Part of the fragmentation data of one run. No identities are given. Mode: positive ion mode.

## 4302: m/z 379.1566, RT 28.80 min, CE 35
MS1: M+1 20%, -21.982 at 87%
217.047(1000)

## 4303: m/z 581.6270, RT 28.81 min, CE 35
166.941(1000)
209.212(115)
241.137(45)
253.282(77)
282.278(519)
282.970(299)
294.720(73)
299.078(417)
328.912(93)
374.063(66)
376.836(45)
401.304(76)
415.078(66)
419.278(161)
422.901(56)
427.273(52)
447.121(66)
449.058(310)
463.227(104)
464.017(57)
470.230(103)
483.206(44)
533.060(58)
537.222(54)
545.116(66)
552.734(54)
555.160(48)
563.169(409)

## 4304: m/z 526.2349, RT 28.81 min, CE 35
153.152(102)
160.943(77)
167.126(169)
196.060(119)
240.812(115)
263.081(66)
290.134(44)
329.027(98)
349.196(368)
350.329(486)
365.223(63)
374.309(87)
388.326(120)
392.304(179)
401.179(48)
406.110(48)
407.979(1000)
421.283(151)
428.499(114)
442.063(48)
464.439(144)
482.293(125)
489.936(115)
491.259(95)
507.579(172)
508.207(537)
508.840(51)
517.193(76)

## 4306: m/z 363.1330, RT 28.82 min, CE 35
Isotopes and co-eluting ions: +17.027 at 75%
201.147(107)
345.071(1000)

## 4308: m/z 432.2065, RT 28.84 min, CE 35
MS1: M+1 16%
252.807(474)
282.704(1000)
295.026(35)
333.261(42)
415.328(33)

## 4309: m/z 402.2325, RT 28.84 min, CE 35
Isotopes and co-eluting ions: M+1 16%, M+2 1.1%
133.078(37)
195.090(1000)
196.028(510)

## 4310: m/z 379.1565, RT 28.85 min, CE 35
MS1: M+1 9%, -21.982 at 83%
217.077(1000)
218.161(32)

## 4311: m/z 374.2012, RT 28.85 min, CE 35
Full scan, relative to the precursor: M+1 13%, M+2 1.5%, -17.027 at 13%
116.999(35)
195.032(957)
196.087(653)
211.016(37)
213.178(103)
225.099(59)
246.040(37)
253.273(32)
260.863(35)
277.315(32)
280.948(86)
285.255(50)
296.986(32)
313.256(92)
315.194(82)
325.224(91)
327.144(42)
329.234(206)
331.231(124)
332.837(54)
347.274(39)
356.661(285)
357.399(1000)
358.146(124)
366.771(85)

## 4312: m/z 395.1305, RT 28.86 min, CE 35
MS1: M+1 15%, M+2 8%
160.948(126)
172.915(119)
176.144(159)
177.102(193)
190.079(138)
219.171(254)
231.273(62)
231.999(73)
233.028(672)
234.178(590)
248.305(79)
249.070(200)
264.095(74)
266.108(1000)
267.227(647)
273.266(62)
275.225(114)
278.003(236)
283.236(123)
320.052(85)
321.206(262)
332.026(56)
333.221(73)
352.025(279)
360.073(67)
377.271(62)
378.070(67)
386.709(331)

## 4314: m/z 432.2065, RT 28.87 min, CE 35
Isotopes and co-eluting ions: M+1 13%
195.152(34)
252.720(639)
270.079(46)
282.218(394)
282.861(1000)
295.033(35)
333.295(37)
400.837(46)
414.441(267)
415.138(45)

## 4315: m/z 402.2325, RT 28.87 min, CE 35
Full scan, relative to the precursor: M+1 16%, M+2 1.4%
132.979(32)
195.068(1000)
196.083(584)

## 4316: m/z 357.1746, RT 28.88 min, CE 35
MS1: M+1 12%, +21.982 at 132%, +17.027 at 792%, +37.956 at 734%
144.944(54)
164.943(221)
167.065(77)
184.946(196)
195.061(66)
210.108(85)
218.973(132)
225.176(54)
231.180(80)
235.113(83)
239.056(222)
241.250(90)
257.287(67)
267.170(283)
271.055(149)
276.063(57)
280.312(83)
287.193(130)
291.170(88)
293.185(162)
296.972(154)
309.216(51)
311.177(298)
321.246(138)
328.725(84)
339.204(1000)
342.070(94)
348.272(232)

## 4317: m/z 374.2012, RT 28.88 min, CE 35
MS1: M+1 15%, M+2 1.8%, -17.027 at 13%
124.987(93)
135.077(50)
166.854(81)
182.980(39)
195.056(1000)
196.103(589)
211.157(104)
213.146(65)
245.160(64)
253.293(72)
255.204(33)
257.078(109)
273.131(105)
279.125(59)
284.980(176)
285.919(60)
313.201(146)
315.053(139)
323.730(56)
327.325(34)
329.117(80)
339.166(193)
342.788(228)
345.207(49)
346.307(53)
357.036(843)
358.038(270)
365.714(58)

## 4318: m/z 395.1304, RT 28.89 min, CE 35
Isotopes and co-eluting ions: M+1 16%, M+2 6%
163.115(30)
171.952(61)
173.226(42)
187.906(51)
231.110(175)
233.142(302)
234.156(81)
241.173(39)
266.049(1000)
267.064(510)
277.820(100)
282.220(78)
329.694(62)
332.325(76)
346.203(83)
352.249(39)
359.791(77)
375.790(64)
378.192(280)

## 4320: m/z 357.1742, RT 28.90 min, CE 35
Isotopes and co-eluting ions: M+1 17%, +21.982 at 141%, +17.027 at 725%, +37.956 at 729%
167.218(60)
175.947(50)
185.031(283)
191.079(375)
215.169(43)
225.159(72)
227.286(37)
232.800(40)
235.178(115)
239.183(114)
256.977(49)
259.270(33)
267.261(229)
276.063(104)
292.891(57)
296.095(83)
297.262(54)
298.976(47)
307.099(41)
311.093(88)
321.074(53)
324.706(68)
327.107(39)
329.210(71)
338.310(249)
339.165(1000)
342.074(248)
347.695(45)

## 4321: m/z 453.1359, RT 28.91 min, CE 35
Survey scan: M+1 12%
189.041(50)
205.215(71)
213.093(49)
231.118(264)
249.122(1000)
277.228(36)
287.109(35)
305.044(49)
311.256(44)
318.838(30)
320.013(41)
322.845(46)
333.166(77)
335.129(210)
352.803(35)
375.101(40)
395.369(35)
399.408(32)
407.659(558)
409.208(39)
416.954(69)
435.176(393)
443.132(55)

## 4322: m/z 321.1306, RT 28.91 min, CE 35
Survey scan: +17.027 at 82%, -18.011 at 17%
141.032(236)
158.959(1000)
179.186(62)
201.016(222)
225.038(60)
267.055(40)
271.095(39)
274.937(38)
285.080(68)
303.072(377)

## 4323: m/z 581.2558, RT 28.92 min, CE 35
167.158(537)
232.985(31)
239.044(1000)
240.172(320)
241.232(34)
252.816(334)
255.052(36)
282.324(256)
282.935(165)
299.130(195)
401.161(105)
405.447(44)
410.963(51)
414.073(57)
418.062(38)
419.015(58)
449.095(434)
451.169(47)
465.048(52)
505.029(48)
519.368(35)
531.984(84)
563.163(274)

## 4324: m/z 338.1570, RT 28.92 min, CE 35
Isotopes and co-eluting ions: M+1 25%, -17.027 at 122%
320.040(98)
321.087(1000)

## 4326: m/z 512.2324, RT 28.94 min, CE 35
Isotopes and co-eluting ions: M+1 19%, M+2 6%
153.020(60)
167.127(114)
167.818(70)
237.785(63)
272.098(56)
305.258(61)
315.301(161)
318.385(96)
327.998(141)
332.820(133)
337.801(59)
349.356(157)
352.151(56)
374.798(63)
375.688(198)
378.169(232)
379.121(134)
380.096(409)
382.383(103)
394.139(637)
417.654(111)
428.425(73)
466.968(127)
468.250(122)
474.869(53)
489.890(73)
493.971(1000)
494.745(212)

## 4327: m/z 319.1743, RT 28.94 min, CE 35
140.976(187)
159.012(1000)
179.087(38)
201.054(178)
225.125(47)
266.958(67)
271.199(41)
275.097(51)
285.127(83)
303.083(333)

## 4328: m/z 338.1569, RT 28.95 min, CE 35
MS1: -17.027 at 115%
320.357(287)
321.197(1000)

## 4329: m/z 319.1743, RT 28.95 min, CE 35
103.070(46)
136.984(56)
139.063(47)
156.994(855)
180.890(47)
189.156(82)
201.112(118)
203.203(61)
204.811(57)
214.980(55)
217.194(87)
219.232(75)
229.236(58)
231.027(275)
232.136(56)
235.248(104)
241.151(46)
257.179(63)
259.136(87)
260.105(135)
263.186(62)
273.191(167)
275.038(133)
283.287(87)
301.101(1000)
303.361(75)
304.871(51)
309.846(89)

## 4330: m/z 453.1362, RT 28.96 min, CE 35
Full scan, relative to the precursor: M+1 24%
203.159(53)
205.170(78)
213.185(89)
230.953(252)
249.141(1000)
290.025(40)
291.149(34)
305.142(91)
319.035(31)
321.178(75)
333.287(31)
335.037(154)
377.206(71)
417.317(54)
435.137(271)

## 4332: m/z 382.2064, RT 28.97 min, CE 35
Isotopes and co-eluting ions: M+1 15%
131.098(110)
137.100(300)
148.931(149)
157.027(40)
166.949(1000)
174.901(36)
180.939(53)
184.841(85)
203.148(77)
253.108(37)
275.161(35)
285.837(85)
292.919(199)
307.314(31)
310.946(66)
328.830(84)
346.359(126)
347.044(122)
364.076(328)

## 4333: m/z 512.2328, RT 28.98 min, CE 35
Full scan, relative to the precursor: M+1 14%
218.153(130)
219.259(88)
239.129(74)
249.191(105)
297.222(67)
314.896(385)
319.356(120)
332.952(362)
336.306(131)
341.161(101)
350.278(135)
352.164(156)
362.846(136)
364.166(84)
370.986(105)
372.178(95)
375.231(91)
380.344(66)
392.048(215)
393.083(120)
394.159(514)
438.174(148)
458.411(91)
467.553(73)
468.349(272)
494.265(1000)
495.113(178)
503.317(113)

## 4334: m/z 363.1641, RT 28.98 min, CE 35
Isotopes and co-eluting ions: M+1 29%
183.049(43)
201.151(463)
231.090(40)
250.018(41)
291.054(58)
317.120(94)
319.225(67)
327.127(31)
345.189(1000)
354.101(51)

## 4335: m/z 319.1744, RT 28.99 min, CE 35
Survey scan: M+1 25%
129.097(32)
136.972(108)
138.984(66)
145.153(30)
148.964(43)
157.028(832)
172.928(63)
179.121(34)
187.008(53)
189.077(38)
197.028(69)
200.920(120)
205.027(148)
217.010(64)
228.988(70)
231.149(97)
241.003(40)
243.247(42)
246.895(54)
273.172(78)
275.334(48)
283.077(97)
289.234(32)
301.032(1000)
302.240(54)

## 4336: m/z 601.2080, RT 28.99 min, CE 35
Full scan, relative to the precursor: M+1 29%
281.168(36)
291.044(31)
349.197(45)
381.103(30)
403.140(39)
413.256(31)
419.234(40)
427.870(51)
433.045(38)
439.241(1000)
440.173(77)
450.968(42)
453.382(59)
457.399(49)
467.412(45)
469.174(43)
471.121(79)
483.106(33)
511.456(40)
524.993(41)
557.517(34)
565.379(55)
582.548(42)
583.204(321)

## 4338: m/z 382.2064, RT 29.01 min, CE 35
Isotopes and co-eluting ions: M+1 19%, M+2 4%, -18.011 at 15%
130.930(77)
136.973(246)
145.023(38)
149.053(98)
167.009(1000)
175.167(75)
184.918(100)
235.077(34)
252.041(30)
266.098(46)
291.094(84)
292.194(198)
292.973(137)
311.092(83)
346.921(146)
364.303(386)
365.114(51)
367.123(64)
373.246(121)
375.303(55)

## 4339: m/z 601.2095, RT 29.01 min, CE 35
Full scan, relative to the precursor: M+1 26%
211.143(30)
265.091(32)
289.002(41)
317.078(65)
354.964(154)
363.361(34)
409.335(34)
417.230(47)
421.237(41)
423.335(60)
425.280(119)
433.120(36)
439.235(1000)
440.405(125)
441.162(36)
457.091(40)
469.274(129)
471.231(120)
482.925(116)
517.363(30)
524.790(42)
541.062(31)
583.289(353)

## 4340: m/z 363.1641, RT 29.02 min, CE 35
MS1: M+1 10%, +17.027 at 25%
183.059(40)
201.155(630)
299.103(41)
317.182(42)
329.334(35)
332.349(43)
345.158(1000)

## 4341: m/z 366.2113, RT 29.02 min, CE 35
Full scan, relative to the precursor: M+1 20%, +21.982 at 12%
133.003(36)
159.107(145)
166.968(43)
170.972(72)
186.984(66)
204.069(64)
221.055(38)
232.223(57)
239.268(77)
247.180(50)
264.213(57)
276.156(156)
285.098(148)
290.030(66)
291.228(206)
299.328(44)
306.167(66)
308.239(96)
319.951(92)
321.378(43)
322.148(78)
330.984(149)
334.386(114)
338.278(75)
348.315(901)
349.105(1000)
352.389(36)
357.251(85)

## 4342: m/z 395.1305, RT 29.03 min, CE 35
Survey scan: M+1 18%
162.997(34)
230.968(51)
248.982(141)
266.987(1000)
321.230(47)
379.137(47)

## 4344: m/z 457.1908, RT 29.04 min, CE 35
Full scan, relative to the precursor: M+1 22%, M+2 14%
162.809(37)
259.081(31)
277.087(60)
280.875(40)
295.079(94)
320.297(88)
320.924(78)
338.279(32)
338.973(162)
439.112(1000)

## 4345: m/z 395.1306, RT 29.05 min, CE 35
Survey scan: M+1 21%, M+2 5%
163.067(36)
230.980(52)
248.988(122)
267.031(1000)
321.119(39)
379.177(32)

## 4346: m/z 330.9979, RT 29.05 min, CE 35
105.908(53)
148.919(37)
151.037(110)
153.017(85)
165.187(60)
169.020(187)
176.994(37)
182.880(194)
217.122(36)
240.104(49)
241.157(80)
249.752(40)
252.903(127)
254.938(92)
266.868(74)
269.270(52)
271.038(70)
273.097(136)
285.143(185)
287.360(127)
289.890(1000)
294.988(142)
298.744(46)
301.230(40)
312.378(868)
313.127(827)
321.310(75)
322.217(60)

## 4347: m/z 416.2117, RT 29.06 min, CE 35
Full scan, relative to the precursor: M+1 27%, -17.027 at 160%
163.062(111)
191.037(102)
209.049(1000)

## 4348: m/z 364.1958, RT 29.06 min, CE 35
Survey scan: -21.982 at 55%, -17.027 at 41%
131.123(43)
167.100(172)
184.003(76)
184.895(85)
188.093(53)
201.211(236)
202.186(1000)
236.836(81)
245.940(35)
270.003(75)
271.141(103)
277.864(161)
282.892(78)
289.894(33)
308.223(41)
318.094(79)
323.040(45)
326.750(84)
332.803(31)
336.234(35)
346.194(470)

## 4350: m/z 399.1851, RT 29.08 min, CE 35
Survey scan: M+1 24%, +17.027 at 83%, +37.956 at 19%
218.999(68)
232.926(94)
237.163(157)
251.107(214)
261.075(56)
266.731(164)
268.077(112)
269.087(1000)
295.282(48)
353.150(61)
355.204(76)
361.131(55)
363.233(55)
381.144(280)
390.106(59)

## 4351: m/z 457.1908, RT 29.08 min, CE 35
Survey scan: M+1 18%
295.107(96)
320.713(77)
339.062(124)
439.122(1000)

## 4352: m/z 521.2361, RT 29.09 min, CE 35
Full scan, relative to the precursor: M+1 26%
165.007(80)
167.020(1000)
342.803(31)
403.104(479)
503.035(156)

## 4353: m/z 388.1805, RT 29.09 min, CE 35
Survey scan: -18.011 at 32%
163.056(45)
190.978(56)
195.096(39)
209.053(1000)
226.126(62)
352.223(37)
370.136(115)

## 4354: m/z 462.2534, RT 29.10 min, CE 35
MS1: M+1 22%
166.059(45)
195.154(65)
219.013(764)
236.847(70)
301.091(31)
345.060(130)
363.076(119)
381.128(284)
426.225(82)
444.175(1000)

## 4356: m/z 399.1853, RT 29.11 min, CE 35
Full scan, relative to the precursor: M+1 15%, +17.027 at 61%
231.888(40)
233.028(80)
237.153(232)
250.980(228)
261.146(70)
267.110(146)
268.092(63)
269.095(1000)
295.247(62)
313.021(36)
316.180(44)
323.186(46)
335.217(51)
340.299(34)
346.982(32)
355.228(127)
381.179(288)
390.157(59)

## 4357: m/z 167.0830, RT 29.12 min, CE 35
120.970(1000)
148.991(51)

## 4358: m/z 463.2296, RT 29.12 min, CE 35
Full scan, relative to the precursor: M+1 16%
134.937(35)
166.958(1000)
218.909(123)
220.085(115)
287.206(138)
296.270(30)
296.944(59)
301.101(261)
345.220(40)
381.111(35)
382.081(61)
444.296(48)
445.230(286)

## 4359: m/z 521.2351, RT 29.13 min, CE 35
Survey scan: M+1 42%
167.023(1000)
298.968(48)
359.395(50)
403.116(350)
502.484(49)
503.160(59)

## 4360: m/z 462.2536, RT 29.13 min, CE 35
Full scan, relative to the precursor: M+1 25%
166.129(38)
192.914(34)
195.016(86)
207.048(35)
218.985(914)
236.224(35)
236.974(122)
301.091(57)
345.125(142)
363.078(189)
381.018(419)
426.265(78)
444.252(1000)

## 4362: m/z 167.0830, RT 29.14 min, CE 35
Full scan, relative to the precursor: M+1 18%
120.987(1000)
148.980(55)

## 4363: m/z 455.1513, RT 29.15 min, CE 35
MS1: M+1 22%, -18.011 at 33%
437.118(1000)

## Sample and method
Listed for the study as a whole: Petroselinum crispum, blank sample
MS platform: LTQ-FT (Thermo Fisher Scientific)
Sample: tissue: shoot; treatment: greenhouse grown, 15N labeled; organism: Petroselinum crispum; cultivar: Paramount
Dataset: LC-MS analysis of parsley
Repository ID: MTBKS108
